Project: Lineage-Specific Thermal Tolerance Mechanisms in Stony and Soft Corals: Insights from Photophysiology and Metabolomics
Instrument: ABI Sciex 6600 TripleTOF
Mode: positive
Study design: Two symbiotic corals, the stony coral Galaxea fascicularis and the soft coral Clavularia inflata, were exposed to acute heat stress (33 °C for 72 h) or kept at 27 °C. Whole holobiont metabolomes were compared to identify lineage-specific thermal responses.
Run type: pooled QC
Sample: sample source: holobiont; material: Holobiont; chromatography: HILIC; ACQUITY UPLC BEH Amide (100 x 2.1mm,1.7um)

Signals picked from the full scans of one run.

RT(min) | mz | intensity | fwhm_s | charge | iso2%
0.33 | 776.228 | 3.2e6 | 3 | - | -
0.33 | 778.225 | 3.2e6 | 3 | - | -
0.33 | 780.223 | 1.8e6 | 3 | - | -
0.33 | 858.181 | 1.7e6 | 3 | - | -
0.33 | 856.184 | 1.6e6 | 3 | - | -
0.36 | 237.087 | 3.1e6 | 3 | - | -
0.37 | 832.326 | 1.4e7 | 3 | - | -
0.37 | 836.320 | 1.1e7 | 3 | - | -
0.37 | 636.253 | 1.0e7 | 2 | - | -
0.37 | 943.357 | 9.0e6 | 3 | 1 | -
0.37 | 707.280 | 6.8e6 | 3 | - | -
0.37 | 464.166 | 6.2e6 | 3 | - | -
0.37 | 729.262 | 5.9e6 | 3 | - | -
0.37 | 630.241 | 5.6e6 | 3 | - | -
0.37 | 957.374 | 5.5e6 | 3 | - | -
0.37 | 747.285 | 4.9e6 | 3 | - | -
0.37 | 899.331 | 4.3e6 | 3 | - | -
0.37 | 548.235 | 4.2e6 | 3 | - | -
0.37 | 523.204 | 4.2e6 | 3 | - | -
0.37 | 913.347 | 3.6e6 | 3 | - | -
0.37 | 342.118 | 3.5e6 | 3 | - | -
0.37 | 534.220 | 3.1e6 | 4 | - | -
0.37 | 761.302 | 3.0e6 | 3 | - | -
0.37 | 573.231 | 2.8e6 | 3 | - | -
0.37 | 505.192 | 2.7e6 | 3 | - | -
0.37 | 715.246 | 2.4e6 | 3 | - | -
0.37 | 488.165 | 2.3e6 | 5 | - | -
0.37 | 813.292 | 2.0e6 | 3 | - | -
0.37 | 869.331 | 1.4e6 | 3 | - | -
0.38 | 392.145 | 1.6e7 | 4 | 1 | -
0.38 | 697.257 | 1.5e7 | 3 | 1 | -
0.38 | 430.101 | 1.5e7 | 3 | - | -
0.38 | 448.183 | 1.3e7 | 3 | 1 | -
0.38 | 928.320 | 1.2e7 | 4 | - | -
0.38 | 423.187 | 9.4e6 | 3 | - | -
0.38 | 414.127 | 9.1e6 | 3 | - | -
0.38 | 622.237 | 8.5e6 | 5 | - | -
0.38 | 509.188 | 7.4e6 | 4 | - | -
0.38 | 760.268 | 6.8e6 | 6 | - | -
0.38 | 443.177 | 6.1e6 | 3 | - | -
